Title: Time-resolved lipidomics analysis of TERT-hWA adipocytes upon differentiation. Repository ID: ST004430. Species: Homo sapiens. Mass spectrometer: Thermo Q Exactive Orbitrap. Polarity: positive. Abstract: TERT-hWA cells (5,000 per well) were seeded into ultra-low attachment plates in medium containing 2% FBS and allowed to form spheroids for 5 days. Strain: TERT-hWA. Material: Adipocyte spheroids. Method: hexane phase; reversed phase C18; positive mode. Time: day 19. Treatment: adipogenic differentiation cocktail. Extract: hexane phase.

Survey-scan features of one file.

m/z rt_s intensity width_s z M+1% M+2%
897.695 1049 3.1e5 13 1 63 -
866.724 1060 3.5e5 19 1 61 -
871.680 1060 3.3e5 19 1 58 -
1129.319 1063 6.2e5 13 1 106 72
1128.318 1063 5.4e5 13 - - -
778.693 1063 3.7e5 19 1 52 19
783.649 1063 3.0e5 19 1 56 -
413.267 1068 2.0e6 244 1 27 4
335.126 1068 5.3e5 244 1 23 -
752.678 1068 3.7e5 16 1 47 -
757.633 1068 3.0e5 16 1 47 -
255.059 1068 2.6e5 180 - - -
301.141 1073 1.3e6 244 1 18 -
899.711 1073 4.2e5 13 1 61 30
894.755 1073 4.1e5 32 1 65 -
899.767 1073 3.7e5 13 1 63 -
894.811 1073 2.8e5 22 1 62 -
873.695 1076 7.5e5 16 1 63 21
889.670 1076 3.1e5 16 1 59 -
847.679 1079 4.3e5 19 1 59 -
823.678 1084 2.4e7 14 1 56 17
839.651 1084 5.5e6 14 1 57 23
842.723 1084 1.1e6 16 1 61 -
860.771 1084 4.2e5 16 1 61 -
818.723 1087 8.8e7 16 1 57 19
846.753 1087 8.7e6 16 1 60 19
902.816 1087 1.0e6 16 1 72 22
832.738 1087 9.5e5 14 1 60 -
891.666 1087 6.7e5 16 1 53 19
888.801 1087 6.7e5 14 1 63 -
874.786 1087 5.1e5 16 1 63 -
547.472 1087 4.3e5 16 1 35 -
892.795 1090 3.0e5 22 1 63 -
821.739 1095 5.8e6 24 1 29 7
792.631 1095 8.5e5 13 1 46 13
862.785 1095 7.6e5 19 1 61 18
834.754 1095 5.0e5 19 1 51 -
849.769 1095 4.5e5 24 - - -
792.609 1095 3.0e5 16 - - -
792.708 1098 1.3e8 16 1 54 16
797.662 1098 2.3e7 22 1 54 15
844.738 1098 5.9e6 24 1 58 -
813.636 1098 4.5e6 24 1 54 19
876.800 1098 1.4e6 19 1 62 22
865.647 1098 8.6e5 13 1 51 18
807.726 1098 6.0e5 24 - - -
521.457 1098 4.3e5 19 1 42 -
519.441 1098 3.0e5 16 1 37 -
855.620 1098 2.9e5 16 1 64 41
766.692 1100 2.9e7 16 1 53 14
868.738 1100 2.4e6 16 1 58 -
873.694 1100 6.5e5 16 1 54 -
850.784 1100 4.5e5 16 1 47 -
771.648 1103 6.8e6 19 1 52 14
740.677 1106 2.2e6 16 1 50 13
787.622 1106 1.3e6 22 1 50 20
745.633 1109 8.3e5 16 1 44 14
920.771 1111 3.4e5 16 1 61 -
849.695 1117 1.6e6 48 1 56 -
832.740 1117 1.1e6 16 1 60 -
837.695 1117 5.9e5 16 1 61 16
865.670 1117 4.8e5 35 1 54 -
894.756 1120 2.7e6 13 1 62 -
899.711 1122 1.9e6 16 1 64 -
915.685 1122 7.8e5 16 1 61 -
806.725 1125 2.0e6 16 1 55 17
556.861 1125 3.3e5 746 - - -
811.680 1128 1.3e6 16 1 54 15
827.654 1128 3.5e5 16 1 62 22
420.885 1130 6.0e5 808 - - -
383.204 1130 3.4e5 51 1 20 -
624.848 1130 2.6e5 645 - - -
413.267 1133 1.9e6 40 1 25 4
301.141 1133 1.2e6 43 1 17 -
780.709 1133 4.8e5 24 1 58 16
569.434 1133 4.1e5 35 1 40 -
785.664 1133 3.4e5 19 1 57 -
429.241 1133 3.1e5 35 1 33 -
335.126 1136 5.0e5 43 1 22 -
488.873 1136 4.5e5 760 - - -
352.898 1138 6.1e5 786 - - -
917.701 1141 5.2e5 13 1 67 -
896.770 1144 4.8e6 16 1 60 -
875.710 1144 1.8e6 13 1 60 -
901.726 1144 1.7e6 13 1 63 21
891.684 1144 5.1e5 16 1 66 -
925.805 1144 2.7e5 13 - - -
851.710 1146 2.1e7 16 1 59 18
874.785 1146 6.8e6 13 1 60 -
870.754 1146 6.7e6 16 1 63 -
867.683 1146 4.6e6 16 1 59 23
860.769 1146 7.8e5 13 - - -
919.698 1146 6.6e5 16 1 63 20
888.803 1146 3.7e5 13 1 77 -
846.755 1149 9.4e7 16 1 59 21
930.848 1149 1.2e6 13 1 68 24
916.833 1149 5.9e5 13 1 77 -
902.817 1149 5.6e5 16 1 64 -
575.503 1149 3.6e5 19 1 38 -
825.693 1157 3.1e7 22 1 57 16
841.667 1157 4.6e6 24 1 56 21
904.832 1157 3.5e6 16 1 61 22
893.680 1157 2.2e6 16 1 61 19
890.818 1157 1.9e6 16 1 55 16
876.796 1157 1.6e6 30 1 61 -
862.784 1157 8.1e5 19 1 66 -
883.654 1157 6.7e5 16 1 59 47
961.664 1157 6.2e5 16 1 49 -
803.712 1157 5.8e5 16 1 54 42
350.327 1157 4.3e5 1105 - - -
922.784 1157 4.0e5 51 - - -
936.819 1157 3.7e5 19 1 85 -
910.668 1157 2.9e5 24 1 52 -
951.641 1157 2.8e5 16 1 63 -
820.739 1160 5.2e8 16 1 56 17
549.488 1160 2.7e6 19 1 44 9
547.472 1160 1.6e6 16 1 36 -
1029.660 1160 4.6e5 19 1 65 -
872.769 1162 5.8e6 38 1 55 -
794.724 1165 1.5e8 16 1 55 16
864.802 1165 7.0e5 19 1 64 -
523.473 1165 6.1e5 13 - - -
878.816 1168 1.4e6 19 1 52 18
794.801 1168 9.5e5 16 1 56 -
521.457 1168 8.7e5 19 1 38 -
794.784 1168 6.0e5 16 1 69 -
799.679 1171 1.4e7 24 1 55 16
815.653 1171 2.3e6 24 1 50 21
308.280 1171 2.6e5 1116 - - -
768.708 1176 1.2e7 16 1 54 15
773.664 1176 2.3e6 16 1 50 14
860.769 1179 1.3e6 19 1 66 -
789.637 1179 4.0e5 19 1 62 19
869.689 1179 2.5e5 19 1 29 -
867.685 1181 1.1e6 22 - - -
865.725 1181 3.7e5 22 1 64 -
922.786 1184 1.2e6 14 1 63 -
927.741 1184 4.4e5 16 1 68 -
834.755 1189 5.2e6 16 1 59 19
839.710 1189 2.3e6 19 1 60 19
903.742 1189 9.9e5 32 1 65 -
436.342 1189 5.5e5 46 1 29 -
855.685 1189 5.5e5 16 1 60 23
324.217 1189 3.8e5 46 1 22 -
919.716 1189 3.2e5 29 1 62 -
896.769 1192 4.6e5 16 1 61 -
556.860 1192 3.2e5 48 - - -
901.727 1195 2.9e5 16 1 56 -
413.266 1197 1.6e6 38 1 26 4
877.726 1197 1.3e6 32 1 59 -
301.141 1197 1.1e6 38 1 19 -
813.695 1197 1.0e6 16 1 56 16
488.873 1197 4.3e5 48 - - -
893.701 1197 4.0e5 27 - - -
829.669 1197 2.8e5 13 1 49 -
569.434 1197 2.6e5 27 1 40 -
808.740 1200 2.1e6 16 1 56 17
335.125 1200 4.5e5 38 - - -
634.877 1200 2.7e5 54 - - -
420.885 1203 6.0e5 48 - - -
924.801 1205 1.8e6 19 1 64 -
929.757 1205 7.4e5 16 1 66 27
879.741 1208 1.2e7 13 1 61 19
895.715 1208 2.8e6 13 1 60 23
902.816 1208 2.6e6 16 1 63 -
958.880 1208 4.6e5 16 1 71 28
888.801 1208 3.7e5 16 - - -
782.724 1208 3.2e5 21 1 54 -
947.729 1208 2.7e5 16 1 68 -
944.864 1208 2.6e5 16 1 68 -
874.785 1211 3.8e7 16 1 60 -
898.785 1211 2.5e6 24 1 66 -
905.753 1211 3.5e5 19 1 47 -
869.698 1216 4.0e6 21 1 58 22
251.186 1216 8.4e5 1271 - - -
853.724 1219 2.8e7 19 1 59 18
932.863 1219 3.0e6 19 1 69 25
848.686 1219 3.0e6 16 1 59 19
848.704 1219 2.6e6 16 1 50 23
900.799 1219 2.2e6 40 1 59 -
918.847 1219 1.8e6 19 1 61 23
904.830 1219 1.4e6 21 1 55 -
848.661 1219 8.8e5 19 1 61 20
989.700 1219 5.7e5 13 1 64 -
848.637 1219 5.4e5 13 1 86 -
848.903 1219 4.6e5 19 - - -
964.854 1219 3.6e5 19 1 62 38
938.704 1219 3.5e5 16 1 47 -
378.249 1219 2.7e5 823 - - -
848.770 1221 4.4e8 16 1 58 18
921.711 1221 2.3e6 16 1 56 17
575.503 1221 1.2e6 16 1 45 -
577.519 1221 9.6e5 19 1 38 8
890.817 1221 7.9e5 19 1 67 -
911.682 1221 5.5e5 19 - - -
831.746 1221 5.1e5 16 - - -
832.747 1221 4.4e5 11 1 59 -
1057.688 1221 4.2e5 16 1 59 21
849.050 1221 4.0e5 13 1 56 -
913.686 1221 3.2e5 16 1 49 -
848.838 1224 1.3e6 19 1 66 -
829.798 1227 7.0e6 16 1 55 17
354.285 1227 5.7e5 425 1 13 -
828.793 1227 5.1e5 14 - - -
361.222 1227 3.6e5 818 - - -
822.651 1230 6.6e5 16 - - -
805.728 1230 4.7e5 14 1 49 26
912.687 1230 3.4e5 27 - - -
822.755 1232 3.4e8 16 1 56 17
549.488 1232 2.9e6 22 1 44 -
906.847 1232 2.5e6 19 1 63 23
895.695 1232 1.6e6 19 1 56 18
892.831 1232 1.5e6 19 1 64 22
551.504 1232 8.3e5 16 1 40 -
864.797 1232 8.0e5 35 1 55 -
879.813 1232 6.8e5 30 - - -
885.666 1232 4.3e5 19 1 62 47
853.791 1232 4.2e5 32 - - -
963.682 1232 3.9e5 19 1 69 -
1031.673 1232 3.4e5 16 1 47 -
827.709 1235 2.4e7 24 1 57 16
843.683 1235 3.1e6 27 1 55 23
938.837 1235 3.1e5 16 1 68 -
730.584 1235 2.9e5 16 1 45 -
888.800 1240 5.9e5 22 1 65 -
796.740 1243 3.7e7 16 1 55 16
836.769 1243 2.2e6 27 1 60 22
523.472 1243 4.9e5 16 1 35 -
880.830 1243 4.8e5 19 1 51 21
866.816 1243 3.3e5 16 1 50 -
801.695 1246 6.2e6 19 1 55 17
817.669 1246 1.1e6 19 1 57 20
806.761 1246 2.5e5 16 1 54 -
862.785 1248 2.9e6 19 1 61 -
926.817 1248 7.5e5 19 1 65 -
867.741 1251 9.3e5 19 1 62 20
624.848 1257 2.8e5 361 - - -
430.914 1259 1.1e6 369 - - -
436.343 1259 4.9e5 324 - - -
905.757 1259 4.9e5 29 1 54 -
362.927 1262 1.2e6 369 - - -
825.695 1262 8.8e5 37 1 56 -
841.726 1265 9.1e5 19 1 58 19
498.902 1265 6.6e5 361 - - -
566.889 1265 4.1e5 364 - - -
569.434 1265 2.8e5 27 1 34 -
907.773 1267 3.1e6 16 1 61 20
923.747 1267 7.2e5 16 1 66 25
930.848 1267 4.0e5 21 1 62 -
324.217 1267 3.4e5 351 1 22 -
902.817 1270 6.0e6 24 1 63 -
810.755 1275 6.2e5 19 1 52 14
928.832 1275 2.6e5 51 1 67 -
876.802 1281 1.2e8 16 1 62 20
881.756 1281 2.2e7 16 1 62 19
904.830 1281 5.4e6 19 1 64 20
897.730 1281 4.0e6 19 1 60 24
960.895 1281 1.2e6 16 1 74 22
949.743 1281 7.3e5 16 1 66 22
946.880 1281 6.6e5 16 1 66 22
932.863 1281 6.1e5 19 1 66 -
918.849 1281 4.4e5 19 1 69 -
603.535 1281 2.5e5 16 1 40 -
890.816 1283 7.5e5 24 1 65 -
880.819 1291 1.2e6 29 1 24 -
850.854 1291 6.6e5 16 1 59 -
850.786 1294 1.4e8 16 1 60 19
855.740 1294 2.1e7 19 1 58 18
934.879 1294 1.5e6 16 1 58 21
577.519 1294 1.0e6 19 1 38 -
923.727 1294 8.6e5 16 1 55 18
920.864 1294 7.9e5 16 1 66 20
892.831 1294 5.6e5 21 1 56 -
907.846 1294 5.2e5 27 - - -
913.699 1294 2.5e5 19 1 59 48
871.714 1297 3.3e6 21 1 59 23
864.801 1297 1.2e6 26 1 59 -
824.771 1307 3.5e7 16 1 56 17
551.503 1307 5.4e5 29 1 36 -
866.811 1307 2.7e5 29 1 59 -
829.726 1310 1.0e7 19 1 56 17
845.700 1310 1.9e6 19 1 57 22
312.363 1310 6.6e5 1314 - - -
908.864 1310 4.8e5 16 1 69 21
894.848 1310 2.8e5 16 1 57 -
838.786 1315 4.5e5 27 1 57 18
930.850 1323 5.2e5 27 1 71 -
556.861 1323 3.5e5 364 - - -
935.805 1323 3.1e5 27 1 62 24
925.764 1334 3.0e5 22 1 63 25
904.834 1337 3.0e6 19 1 60 23
909.789 1337 1.6e6 19 1 62 23
369.352 1340 2.9e6 14 1 30 4
675.679 1340 4.7e5 14 1 53 -
488.873 1340 4.6e5 375 - - -
680.634 1340 3.8e5 16 1 49 -
907.850 1353 2.5e5 33 - - -
878.819 1356 7.5e6 16 1 61 19
883.774 1356 4.4e6 16 1 61 20
899.748 1356 8.7e5 16 1 62 24
852.803 1372 3.0e6 16 1 55 16
857.758 1372 1.9e6 16 1 57 17
873.732 1372 4.1e5 19 1 58 24
932.866 1388 5.0e5 22 1 63 27
937.821 1388 4.0e5 19 1 65 21
429.241 1399 3.6e5 297 - - -
569.434 1410 5.5e5 308 - - -
906.851 1413 3.4e5 21 1 72 23
911.805 1413 3.0e5 21 1 59 -
960.897 1439 2.7e5 22 1 73 26
330.220 1578 2.8e5 796 - - -
549.508 1615 1.5e6 578 - - -
351.578 1618 4.8e5 265 - - -
384.773 1620 5.2e5 912 2 56 -
526.864 1620 4.5e5 292 - - -
548.505 1623 3.8e6 568 - - -
304.249 1623 8.5e5 649 - - -
647.460 1623 3.1e5 718 1 45 -
550.511 1623 3.1e5 532 - - -
327.078 1626 9.3e5 721 - - -
369.125 1628 5.3e5 716 - - -
392.288 1631 1.6e6 786 1 9 -
526.362 1634 7.4e5 305 - - -
419.316 1634 5.8e5 716 - - -
351.244 1636 7.6e5 246 - - -
277.129 1639 4.3e5 1057 - - -
297.243 1639 2.8e5 981 - - -
251.047 1644 3.1e5 726 - - -
313.144 1649 2.2e6 729 - - -
371.316 1649 6.2e5 794 1 24 -
526.432 1649 3.4e5 1263 - - -
284.961 1657 1.1e6 546 - - -
391.285 1663 6.1e6 721 - - -
279.159 1663 6.1e6 721 1 18 -
394.353 1663 4.9e5 1255 - - -
482.406 1665 4.3e5 1328 - - -
545.340 1665 4.0e5 815 1 43 -
492.406 1665 3.8e5 721 - - -
283.263 1671 3.8e5 1325 - - -
329.005 1684 2.0e6 724 - - -
286.959 1684 1.1e6 522 - - -
447.347 1687 2.8e5 716 - - -
288.956 1689 3.6e5 455 - - -
327.008 1697 2.0e6 721 - - -
259.191 1702 5.3e5 785 1 17 -
314.147 1702 4.8e5 729 - - -
399.230 1705 2.6e5 971 - - -
313.193 1716 6.1e5 721 - - -
424.364 1724 3.3e5 1156 - - -
267.172 1734 3.2e5 1226 - - -
271.146 1742 5.0e5 724 - - -
267.196 1745 3.1e5 796 - - -
331.002 1747 6.3e5 716 - - -
287.222 1806 5.1e5 646 - - -
554.463 1840 3.2e5 460 - - -
438.380 1851 5.3e5 1304 - - -
441.298 1851 3.2e5 641 - - -
553.460 1893 8.2e5 468 - - -
414.270 1903 8.2e5 641 - - -
380.337 1906 2.6e5 1153 - - -
570.458 1919 2.6e5 1261 - - -
284.910 1922 2.9e5 301 - - -
393.298 1922 2.8e5 325 - - -
410.857 1927 2.7e5 659 - - -
413.267 1938 3.0e6 643 - - -
302.145 1938 4.0e5 641 - - -
331.203 1938 2.9e5 657 - - -
383.205 1940 4.7e5 665 - - -
309.204 1943 2.9e5 643 - - -
301.141 1948 2.1e6 649 - - -
335.126 1948 8.6e5 649 - - -
340.929 1953 5.6e5 288 1 14 -
326.378 1953 4.5e5 1818 1 26 -
272.942 1953 3.9e5 370 - - -
379.917 1953 3.5e5 174 - - -
354.895 1953 2.5e5 209 - - -
420.885 1956 9.8e5 164 - - -
352.898 1956 8.6e5 222 - - -
273.168 1956 8.1e5 296 1 12 -
488.873 1956 7.9e5 108 1 7 36
556.861 1956 6.5e5 66 - - -
624.848 1956 5.8e5 16 - - -
692.835 1956 4.9e5 13 - - -
255.059 1956 4.3e5 619 1 10 -
760.823 1956 4.2e5 11 - - -
447.905 1956 4.0e5 81 - - -
408.917 1956 4.0e5 224 1 19 -
299.111 1956 3.7e5 665 - - -
476.904 1956 3.6e5 132 1 20 -
828.810 1956 3.6e5 11 - - -
422.882 1956 3.2e5 164 - - -
515.892 1956 2.9e5 92 - - -
544.892 1956 2.8e5 68 1 23 -
697.850 1956 2.7e5 13 - - -
583.880 1956 2.7e5 32 - - -
612.879 1956 2.6e5 13 - - -
362.927 1959 1.7e7 11 1 6 2
430.914 1959 1.7e7 11 1 7 2
498.902 1959 1.2e7 11 1 8 3
566.889 1959 8.8e6 11 1 9 3
